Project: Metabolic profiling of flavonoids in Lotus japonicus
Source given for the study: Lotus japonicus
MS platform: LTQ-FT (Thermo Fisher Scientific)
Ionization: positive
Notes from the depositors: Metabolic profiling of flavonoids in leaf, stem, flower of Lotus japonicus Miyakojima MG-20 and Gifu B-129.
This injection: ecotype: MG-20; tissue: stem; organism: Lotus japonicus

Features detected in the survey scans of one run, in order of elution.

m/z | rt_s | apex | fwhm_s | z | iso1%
623.1365 | 1370 | 2.1e4 | 18 | 1 | 28
553.7063 | 1370 | 1.9e4 | 11 | - | -
261.6251 | 1370 | 1.8e4 | 9 | 2 | 18
275.1048 | 1370 | 1.8e4 | 13 | - | -
680.7693 | 1370 | 1.7e4 | 16 | 2 | 62
468.1455 | 1370 | 1.6e4 | 18 | - | -
424.6380 | 1370 | 1.5e4 | 9 | - | -
272.6177 | 1370 | 1.2e4 | 6 | 2 | 33
277.8532 | 1370 | 1.1e4 | 13 | - | -
211.8238 | 1370 | 1.0e4 | 14 | - | -
577.1621 | 1370 | 1.0e4 | 8 | - | -
271.3630 | 1370 | 9.1e3 | 13 | - | -
681.2066 | 1370 | 8.5e3 | 10 | - | -
278.1000 | 1370 | 7.7e3 | 12 | - | -
815.3267 | 1370 | 7.4e3 | 16 | 2 | 102
545.2211 | 1371 | 2.8e4 | 14 | 1 | 22
272.6161 | 1371 | 1.3e4 | 13 | - | -
392.0794 | 1371 | 1.3e4 | 18 | - | -
494.1448 | 1371 | 1.0e4 | 16 | - | -
420.0851 | 1371 | 9.4e3 | 13 | - | -
448.1394 | 1371 | 7.9e3 | 18 | - | -
423.6396 | 1371 | 2.8e4 | 14 | 2 | 37
549.7106 | 1371 | 2.4e4 | 12 | - | -
277.1014 | 1371 | 2.1e4 | 16 | 1 | 29
235.1803 | 1371 | 1.0e4 | 8 | - | -
616.1693 | 1372 | 2.3e4 | 13 | - | -
277.6025 | 1372 | 1.9e4 | 14 | 2 | 32
625.7299 | 1372 | 1.8e4 | 11 | - | -
587.1600 | 1372 | 1.8e4 | 14 | - | -
277.3543 | 1372 | 1.6e4 | 13 | 2 | 53
411.6567 | 1372 | 1.4e4 | 11 | 2 | 34
552.2068 | 1372 | 1.4e4 | 14 | - | -
261.6260 | 1372 | 1.4e4 | 6 | 2 | 23
625.2288 | 1372 | 1.3e4 | 18 | - | -
729.2105 | 1372 | 9.1e3 | 14 | - | -
544.2193 | 1372 | 8.9e3 | 14 | - | -
401.0451 | 1372 | 8.8e3 | 19 | - | -
756.7906 | 1372 | 7.5e3 | 12 | - | -
612.1610 | 1372 | 7.3e3 | 15 | - | -
278.1024 | 1373 | 1.4e4 | 12 | - | -
557.7081 | 1373 | 9.7e3 | 11 | - | -
304.6420 | 1373 | 7.7e3 | 26 | 2 | 52
271.3643 | 1373 | 7.5e3 | 9 | - | -
285.1138 | 1374 | 1.8e4 | 8 | 1 | 25
309.9975 | 1374 | 1.6e4 | 12 | - | -
534.2341 | 1374 | 1.4e4 | 15 | - | -
394.0763 | 1374 | 1.0e4 | 7 | - | -
540.9466 | 1374 | 9.0e3 | 13 | - | -
892.3829 | 1374 | 7.7e3 | 16 | - | -
635.2324 | 1376 | 1.4e4 | 7 | - | -
477.0927 | 1376 | 7.4e3 | 19 | - | -
482.9810 | 1377 | 2.2e4 | 11 | 1 | 16
631.1683 | 1377 | 1.6e4 | 21 | - | -
623.2494 | 1377 | 1.3e4 | 9 | - | -
945.2675 | 1377 | 9.4e3 | 6 | 1 | 54
505.6705 | 1377 | 9.0e3 | 8 | - | -
591.7152 | 1378 | 2.1e4 | 8 | 2 | 72
415.0697 | 1378 | 1.5e4 | 15 | - | -
730.1526 | 1378 | 1.2e4 | 8 | - | -
506.6697 | 1378 | 1.0e4 | 10 | - | -
631.2355 | 1378 | 8.0e3 | 5 | - | -
469.0317 | 1379 | 2.7e4 | 10 | - | -
446.1631 | 1379 | 2.5e4 | 11 | - | -
461.1547 | 1379 | 2.0e4 | 9 | - | -
504.6721 | 1379 | 1.9e4 | 7 | 2 | 39
464.1760 | 1379 | 1.5e4 | 9 | - | -
471.0286 | 1379 | 1.3e4 | 9 | - | -
473.0276 | 1379 | 9.8e3 | 8 | - | -
500.6749 | 1379 | 9.0e3 | 9 | - | -
370.0474 | 1379 | 8.5e3 | 11 | - | -
743.1998 | 1380 | 2.0e4 | 8 | 1 | 33
644.2156 | 1380 | 1.5e4 | 8 | - | -
806.2680 | 1380 | 1.4e4 | 6 | - | -
599.7012 | 1380 | 9.5e3 | 9 | - | -
635.7346 | 1380 | 8.3e3 | 8 | 2 | 114
383.0897 | 1380 | 7.7e3 | 10 | - | -
376.0380 | 1381 | 2.4e4 | 27 | - | -
235.1803 | 1381 | 1.3e4 | 7 | - | -
378.0349 | 1383 | 2.3e4 | 35 | - | -
532.1002 | 1383 | 8.6e3 | 10 | - | -
249.2058 | 1385 | 1.7e4 | 29 | - | -
271.1877 | 1385 | 1.6e4 | 9 | - | -
235.1802 | 1385 | 1.6e4 | 12 | 1 | 26
308.0004 | 1385 | 1.4e4 | 13 | - | -
309.9975 | 1386 | 1.6e4 | 11 | - | -
656.2025 | 1389 | 1.3e4 | 9 | - | -
375.0921 | 1389 | 1.2e4 | 12 | 1 | 19
271.1877 | 1392 | 1.4e4 | 6 | - | -
237.0865 | 1392 | 9.0e3 | 8 | 2 | 19
594.2025 | 1392 | 8.1e3 | 8 | - | -
308.0003 | 1397 | 1.3e4 | 6 | - | -
249.2058 | 1403 | 1.5e4 | 16 | - | -
674.1299 | 1408 | 1.2e4 | 104 | - | -
235.1803 | 1409 | 1.7e4 | 17 | 1 | 19
411.1971 | 1410 | 2.9e4 | 10 | 1 | 16
376.0378 | 1410 | 2.5e4 | 12 | - | -
416.1525 | 1410 | 2.2e4 | 9 | 1 | 23
399.1648 | 1413 | 9.3e3 | 6 | - | -
376.0379 | 1414 | 2.3e4 | 16 | 1 | 21
271.1878 | 1414 | 1.7e4 | 19 | - | -
687.1466 | 1414 | 1.1e4 | 8 | 1 | 28
672.1325 | 1416 | 9.7e3 | 71 | - | -
235.1803 | 1420 | 1.8e4 | 30 | - | -
309.9975 | 1420 | 1.4e4 | 45 | - | -
441.2077 | 1433 | 7.9e3 | 10 | 1 | 24
309.9974 | 1439 | 1.3e4 | 9 | - | -
308.0004 | 1444 | 1.2e4 | 34 | - | -
790.6814 | 1444 | 8.8e3 | 8 | 3 | 131
249.2058 | 1445 | 1.7e4 | 28 | - | -
309.9974 | 1456 | 1.2e4 | 15 | 1 | 24
308.0004 | 1457 | 1.2e4 | 20 | - | -
568.2959 | 1457 | 1.1e4 | 7 | 1 | 19
271.1877 | 1458 | 1.6e4 | 14 | - | -
235.1803 | 1458 | 1.5e4 | 15 | - | -
376.0379 | 1465 | 2.3e4 | 26 | - | -
309.9974 | 1465 | 1.2e4 | 9 | - | -
249.2058 | 1468 | 1.6e4 | 8 | 1 | 20
271.1877 | 1470 | 1.9e4 | 21 | - | -
413.1413 | 1470 | 1.5e4 | 9 | 1 | 19
249.2058 | 1472 | 1.6e4 | 14 | - | -
309.9975 | 1473 | 1.6e4 | 26 | - | -
235.1803 | 1483 | 1.5e4 | 13 | - | -
308.0003 | 1483 | 1.2e4 | 7 | - | -
540.6119 | 1483 | 1.1e4 | 17 | - | -
637.2234 | 1487 | 1.2e4 | 6 | - | -
522.0583 | 1487 | 8.7e3 | 14 | 1 | 35
419.1183 | 1488 | 1.5e4 | 13 | 1 | 20
205.0956 | 1488 | 7.4e3 | 5 | - | -
816.9840 | 1489 | 2.1e4 | 14 | 1 | 35
859.2122 | 1489 | 1.5e4 | 8 | 1 | 50
638.2191 | 1489 | 1.1e4 | 7 | - | -
1305.7828 | 1489 | 1.0e4 | 10 | - | -
812.9895 | 1489 | 9.3e3 | 13 | 1 | 50
461.1552 | 1489 | 8.4e3 | 9 | 1 | 22
207.7352 | 1489 | 7.8e3 | 8 | - | -
727.1584 | 1490 | 1.4e4 | 6 | - | -
207.7375 | 1490 | 1.2e4 | 6 | - | -
685.1213 | 1490 | 8.4e3 | 8 | - | -
814.9868 | 1491 | 2.3e4 | 14 | - | -
725.2395 | 1491 | 2.2e4 | 8 | 1 | 30
311.6018 | 1491 | 2.2e4 | 8 | 2 | 61
889.2105 | 1491 | 1.4e4 | 8 | 1 | 41
609.2672 | 1491 | 1.3e4 | 132 | - | -
207.7363 | 1491 | 8.4e3 | 6 | - | -
550.2028 | 1492 | 1.9e4 | 14 | - | -
409.1867 | 1492 | 1.6e4 | 9 | 1 | 26
766.2660 | 1492 | 1.3e4 | 7 | 1 | 38
235.1803 | 1493 | 1.7e4 | 12 | - | -
411.2488 | 1493 | 7.6e3 | 9 | - | -
825.2916 | 1494 | 1.2e4 | 8 | - | -
296.5989 | 1495 | 1.5e4 | 10 | 2 | 29
655.1107 | 1495 | 9.3e3 | 10 | - | -
783.3178 | 1495 | 7.4e3 | 8 | - | -
494.0444 | 1496 | 1.6e4 | 12 | 1 | 20
296.6005 | 1496 | 1.2e4 | 7 | 2 | 38
859.1986 | 1496 | 1.2e4 | 7 | 1 | 43
651.2392 | 1496 | 1.1e4 | 12 | 1 | 43
296.5965 | 1497 | 7.5e3 | 9 | 2 | 30
411.0895 | 1498 | 2.0e4 | 10 | - | -
271.1877 | 1498 | 1.8e4 | 14 | - | -
839.1208 | 1498 | 1.2e4 | 8 | - | -
492.0475 | 1499 | 2.8e4 | 10 | 1 | 23
308.0004 | 1499 | 1.3e4 | 14 | - | -
496.0432 | 1499 | 1.2e4 | 9 | - | -
484.0533 | 1499 | 1.1e4 | 11 | - | -
271.1877 | 1504 | 1.7e4 | 6 | 1 | 19
308.0004 | 1505 | 1.4e4 | 15 | - | -
235.1802 | 1508 | 1.6e4 | 8 | - | -
484.0534 | 1514 | 9.5e3 | 11 | - | -
406.1288 | 1514 | 7.7e3 | 7 | - | -
411.0896 | 1516 | 2.6e4 | 9 | 1 | 25
839.1211 | 1516 | 7.8e3 | 7 | 1 | 38
492.0477 | 1516 | 2.5e4 | 9 | 1 | 17
271.1878 | 1516 | 2.0e4 | 16 | - | -
496.0434 | 1516 | 9.3e3 | 11 | - | -
235.1803 | 1520 | 1.6e4 | 15 | - | -
308.0004 | 1520 | 1.3e4 | 12 | - | -
825.1051 | 1521 | 7.8e3 | 6 | - | -
803.0956 | 1525 | 2.1e4 | 8 | 1 | 38
787.1232 | 1525 | 2.1e4 | 7 | 1 | 29
815.0848 | 1525 | 1.7e4 | 7 | 1 | 42
309.9975 | 1525 | 1.3e4 | 31 | - | -
437.0055 | 1525 | 9.4e3 | 9 | - | -
672.1326 | 1525 | 9.4e3 | 22 | - | -
380.0320 | 1525 | 8.5e3 | 212 | 1 | 37
478.0320 | 1525 | 8.2e3 | 9 | - | -
397.0687 | 1526 | 1.1e4 | 10 | - | -
983.3641 | 1526 | 8.4e3 | 10 | 1 | 53
818.9812 | 1527 | 9.8e3 | 27 | - | -
612.0533 | 1531 | 7.5e3 | 8 | - | -
271.1877 | 1532 | 1.9e4 | 8 | 1 | 15
718.2911 | 1536 | 2.2e4 | 8 | 1 | 33
363.1396 | 1536 | 2.2e4 | 10 | 1 | 15
723.2463 | 1536 | 1.9e4 | 6 | 1 | 32
583.0744 | 1537 | 1.3e4 | 8 | - | -
368.0951 | 1537 | 1.1e4 | 9 | - | -
271.1877 | 1538 | 1.7e4 | 6 | - | -
309.9975 | 1538 | 1.4e4 | 20 | - | -
376.0379 | 1539 | 2.6e4 | 91 | 1 | 19
935.4016 | 1539 | 2.5e4 | 9 | 2 | 108
235.1803 | 1539 | 1.7e4 | 15 | 1 | 19
419.1182 | 1539 | 7.3e3 | 8 | - | -
436.1447 | 1540 | 1.5e4 | 10 | 1 | 16
249.2058 | 1542 | 1.8e4 | 30 | - | -
441.1001 | 1542 | 7.7e3 | 11 | 1 | 25
271.1877 | 1543 | 1.7e4 | 6 | 1 | 24
387.1260 | 1544 | 9.9e3 | 10 | - | -
308.0004 | 1549 | 1.4e4 | 31 | - | -
530.2817 | 1551 | 1.5e4 | 9 | 1 | 28
538.1762 | 1555 | 1.2e4 | 8 | 1 | 19
235.1803 | 1556 | 2.1e4 | 17 | - | -
271.1878 | 1556 | 2.0e4 | 20 | 1 | 16
565.2487 | 1556 | 9.8e3 | 8 | 1 | 31
249.2058 | 1559 | 1.6e4 | 8 | 1 | 22
376.0379 | 1564 | 2.6e4 | 25 | - | -
309.9974 | 1564 | 1.3e4 | 8 | - | -
235.1802 | 1565 | 1.7e4 | 9 | - | -
249.2058 | 1565 | 1.7e4 | 10 | 1 | 16
585.2149 | 1568 | 1.1e4 | 7 | - | -
573.2513 | 1569 | 2.8e4 | 7 | 1 | 27
659.1884 | 1569 | 1.3e4 | 8 | 1 | 40
454.1705 | 1569 | 8.7e3 | 10 | - | -
308.0004 | 1572 | 1.4e4 | 18 | 1 | 18
309.9974 | 1580 | 1.5e4 | 23 | - | -
308.0004 | 1580 | 1.4e4 | 33 | - | -
376.0378 | 1586 | 2.3e4 | 4 | - | -
309.9974 | 1591 | 1.3e4 | 5 | - | -
376.0379 | 1596 | 2.4e4 | 15 | - | -
235.1803 | 1596 | 2.0e4 | 30 | - | -
811.1893 | 1596 | 1.5e4 | 8 | 1 | 37
249.2058 | 1597 | 2.0e4 | 12 | - | -
309.9974 | 1597 | 1.4e4 | 7 | 1 | 16
363.1394 | 1599 | 3.1e4 | 4 | 1 | 17
271.1878 | 1600 | 2.0e4 | 60 | - | -
476.1760 | 1601 | 1.5e4 | 9 | - | -
453.0489 | 1602 | 8.4e3 | 10 | - | -
381.1153 | 1603 | 2.3e4 | 5 | 1 | 21
753.1318 | 1603 | 1.9e4 | 8 | 1 | 33
309.9975 | 1603 | 1.7e4 | 15 | - | -
766.1525 | 1603 | 9.8e3 | 7 | - | -
449.0531 | 1604 | 1.9e4 | 12 | 1 | 19
368.0950 | 1604 | 1.8e4 | 11 | 1 | 19
439.1379 | 1604 | 1.3e4 | 8 | - | -
739.2413 | 1605 | 1.7e4 | 8 | 1 | 41
359.1335 | 1606 | 2.3e4 | 9 | 1 | 19
235.1803 | 1606 | 1.8e4 | 6 | - | -
828.2547 | 1606 | 1.6e4 | 8 | 1 | 35
464.1397 | 1610 | 1.8e4 | 8 | 1 | 21
434.1934 | 1610 | 8.2e3 | 7 | - | -
308.0004 | 1612 | 1.3e4 | 9 | - | -
672.2316 | 1612 | 1.1e4 | 7 | 1 | 44
824.1934 | 1612 | 9.6e3 | 8 | 1 | 41
793.1519 | 1613 | 2.2e4 | 11 | 1 | 33
517.0622 | 1613 | 7.5e3 | 15 | - | -
249.2058 | 1614 | 1.9e4 | 16 | 1 | 19
235.1803 | 1614 | 1.7e4 | 11 | - | -
925.1942 | 1614 | 1.2e4 | 8 | 1 | 33
471.0945 | 1614 | 8.7e3 | 10 | - | -
773.2197 | 1614 | 8.2e3 | 8 | - | -
255.1227 | 1614 | 7.7e3 | 6 | - | -
217.1009 | 1615 | 1.6e4 | 10 | 2 | 20
399.1596 | 1615 | 1.4e4 | 11 | 1 | 26
217.1019 | 1615 | 1.2e4 | 11 | 2 | 26
515.0653 | 1615 | 9.8e3 | 11 | - | -
652.2187 | 1615 | 9.6e3 | 6 | 2 | 61
217.0993 | 1615 | 8.8e3 | 11 | 2 | 36
517.1001 | 1615 | 8.7e3 | 11 | - | -
797.1472 | 1615 | 8.7e3 | 9 | 1 | 47
237.1116 | 1615 | 8.5e3 | 5 | - | -
769.1857 | 1615 | 7.5e3 | 9 | - | -
439.1509 | 1616 | 2.8e4 | 13 | 1 | 24
655.1569 | 1616 | 2.0e4 | 9 | 1 | 31
656.2158 | 1616 | 1.7e4 | 7 | 2 | 56
821.1831 | 1616 | 1.5e4 | 7 | 1 | 40
219.5784 | 1616 | 1.3e4 | 10 | 2 | 14
529.0899 | 1616 | 1.3e4 | 15 | - | -
449.1306 | 1616 | 8.6e3 | 10 | 2 | 58
864.2990 | 1616 | 7.5e3 | 6 | 2 | 88
857.3002 | 1616 | 7.3e3 | 8 | - | -
434.1959 | 1617 | 3.1e4 | 11 | 1 | 24
850.3691 | 1617 | 3.0e4 | 8 | 1 | 42
448.1319 | 1617 | 1.8e4 | 9 | 2 | 32
644.2328 | 1617 | 1.3e4 | 8 | 2 | 67
785.1578 | 1617 | 1.1e4 | 9 | 1 | 39
470.0867 | 1617 | 9.2e3 | 13 | - | -
219.5768 | 1617 | 8.3e3 | 10 | 2 | 23
479.0887 | 1618 | 2.1e4 | 12 | 1 | 22
674.1301 | 1618 | 1.7e4 | 27 | - | -
436.1489 | 1618 | 1.6e4 | 10 | 2 | 52
672.1326 | 1618 | 1.5e4 | 19 | 1 | 29
219.5790 | 1618 | 1.2e4 | 15 | 2 | 16
1025.4468 | 1618 | 1.1e4 | 9 | 1 | 49
501.1276 | 1618 | 1.0e4 | 13 | - | -
676.1276 | 1618 | 9.4e3 | 35 | - | -
309.9975 | 1619 | 1.6e4 | 16 | - | -
308.0004 | 1619 | 1.5e4 | 8 | - | -
311.9946 | 1619 | 9.1e3 | 7 | - | -
444.1350 | 1619 | 8.4e3 | 10 | - | -
510.2542 | 1622 | 9.3e3 | 9 | - | -
376.0379 | 1625 | 2.6e4 | 29 | - | -
308.0004 | 1629 | 1.4e4 | 7 | - | -
763.2048 | 1631 | 1.9e4 | 7 | 1 | 42
672.2314 | 1633 | 8.2e3 | 7 | 1 | 30
513.2175 | 1640 | 9.3e3 | 8 | - | -
441.1729 | 1640 | 7.7e3 | 13 | - | -
425.1780 | 1643 | 9.9e3 | 9 | - | -
420.2226 | 1643 | 8.5e3 | 10 | - | -
271.1878 | 1644 | 1.9e4 | 18 | - | -
308.0004 | 1644 | 1.5e4 | 15 | - | -
430.0473 | 1644 | 1.0e4 | 7 | - | -
707.1263 | 1644 | 9.1e3 | 6 | - | -
715.1205 | 1645 | 2.0e4 | 6 | 1 | 29
349.0892 | 1645 | 1.4e4 | 8 | - | -
719.1158 | 1645 | 7.3e3 | 6 | - | -
345.1373 | 1646 | 9.4e3 | 7 | - | -
726.1324 | 1647 | 2.5e4 | 7 | 1 | 26
738.1215 | 1647 | 2.0e4 | 8 | 1 | 33
309.9975 | 1647 | 1.3e4 | 15 | - | -
380.0320 | 1647 | 1.0e4 | 39 | - | -
682.2547 | 1647 | 7.3e3 | 6 | - | -
710.1602 | 1648 | 7.4e3 | 9 | - | -
369.0979 | 1649 | 1.7e4 | 6 | - | -
308.0005 | 1649 | 1.4e4 | 17 | - | -
770.2835 | 1649 | 7.6e3 | 10 | - | -
811.9185 | 1649 | 1.5e4 | 46 | - | -
389.1554 | 1649 | 1.2e4 | 9 | - | -
304.6405 | 1649 | 9.0e3 | 116 | 2 | 40
878.1731 | 1649 | 7.8e3 | 7 | - | -
919.2703 | 1649 | 7.7e3 | 14 | - | -
411.1261 | 1649 | 7.3e3 | 8 | - | -
249.2058 | 1650 | 2.2e4 | 11 | 1 | 12
411.1372 | 1650 | 1.7e4 | 10 | 1 | 21
528.1366 | 1650 | 7.3e3 | 8 | - | -
376.5667 | 1651 | 2.8e4 | 11 | 2 | 29
369.0984 | 1651 | 2.6e4 | 9 | - | -
597.1810 | 1651 | 2.5e4 | 11 | 1 | 37
538.1412 | 1651 | 2.2e4 | 9 | - | -
549.6228 | 1651 | 1.3e4 | 10 | 2 | 72
756.2317 | 1651 | 1.2e4 | 8 | 1 | 47
716.1794 | 1651 | 1.2e4 | 14 | - | -
377.5673 | 1651 | 1.1e4 | 13 | 2 | 33
372.5697 | 1651 | 8.6e3 | 10 | - | -
373.0732 | 1651 | 8.5e3 | 11 | - | -
743.1425 | 1651 | 8.0e3 | 12 | - | -
251.0467 | 1651 | 7.7e3 | 6 | 3 | 28
545.6256 | 1652 | 3.0e4 | 10 | 2 | 41
691.2189 | 1652 | 2.5e4 | 8 | 1 | 32
718.1785 | 1652 | 2.4e4 | 7 | 2 | 73
755.1088 | 1652 | 2.0e4 | 11 | 1 | 43
377.5652 | 1652 | 1.5e4 | 11 | 2 | 24
752.1326 | 1652 | 1.4e4 | 11 | - | -
376.5629 | 1652 | 1.3e4 | 11 | 2 | 62
378.5646 | 1652 | 1.0e4 | 10 | 2 | 47
389.1442 | 1652 | 1.0e4 | 10 | - | -
482.0854 | 1652 | 1.0e4 | 17 | - | -
894.7277 | 1652 | 9.0e3 | 8 | 2 | 88
883.2467 | 1652 | 8.9e3 | 7 | 2 | 108
775.1129 | 1652 | 8.4e3 | 12 | - | -
297.0836 | 1652 | 7.8e3 | 9 | - | -
735.1829 | 1653 | 3.2e4 | 11 | 1 | 31
1118.7205 | 1653 | 2.0e4 | 226 | - | -
882.7450 | 1653 | 1.9e4 | 7 | 1 | 51
897.1797 | 1653 | 1.2e4 | 11 | - | -
1160.1498 | 1653 | 1.0e4 | 10 | - | -
408.0266 | 1653 | 9.1e3 | 17 | - | -
729.1658 | 1654 | 2.9e4 | 11 | 1 | 26
368.0905 | 1654 | 2.9e4 | 11 | - | -
365.0867 | 1654 | 1.8e4 | 11 | 2 | 29
754.1159 | 1654 | 1.2e4 | 12 | - | -
1162.1466 | 1654 | 9.2e3 | 8 | 1 | 58
492.0766 | 1654 | 8.6e3 | 18 | - | -
372.5712 | 1654 | 8.6e3 | 8 | - | -
656.2249 | 1654 | 8.2e3 | 16 | - | -
490.0797 | 1655 | 1.6e4 | 17 | - | -
1164.1471 | 1655 | 1.0e4 | 9 | - | -
304.6409 | 1655 | 9.0e3 | 21 | - | -
405.2076 | 1655 | 7.6e3 | 15 | 2 | 32
376.0379 | 1656 | 2.9e4 | 26 | - | -
378.0349 | 1656 | 2.7e4 | 149 | - | -
566.1712 | 1656 | 1.3e4 | 9 | - | -
1120.7269 | 1657 | 8.6e3 | 37 | - | -
271.1878 | 1658 | 1.6e4 | 9 | 1 | 17
453.0489 | 1658 | 1.6e4 | 18 | - | -
408.1797 | 1658 | 8.9e3 | 7 | - | -
771.1250 | 1660 | 1.2e4 | 9 | - | -
562.3410 | 1661 | 1.3e4 | 345 | - | -
1119.7239 | 1662 | 1.5e4 | 225 | - | -
632.2182 | 1662 | 1.4e4 | 7 | 1 | 24
507.1971 | 1662 | 7.6e3 | 7 | - | -
496.1634 | 1663 | 1.4e4 | 8 | - | -
235.1803 | 1664 | 1.9e4 | 17 | - | -
381.1325 | 1665 | 2.5e4 | 11 | 1 | 14
403.1961 | 1665 | 8.3e3 | 9 | - | -
386.0879 | 1667 | 1.5e4 | 13 | - | -
506.1866 | 1668 | 1.1e4 | 9 | 1 | 29
876.1670 | 1668 | 8.7e3 | 6 | 1 | 53
477.1713 | 1668 | 8.4e3 | 4 | - | -
481.1225 | 1668 | 8.4e3 | 4 | - | -
795.1950 | 1670 | 2.0e4 | 8 | 1 | 34
886.1576 | 1670 | 1.1e4 | 7 | 1 | 38
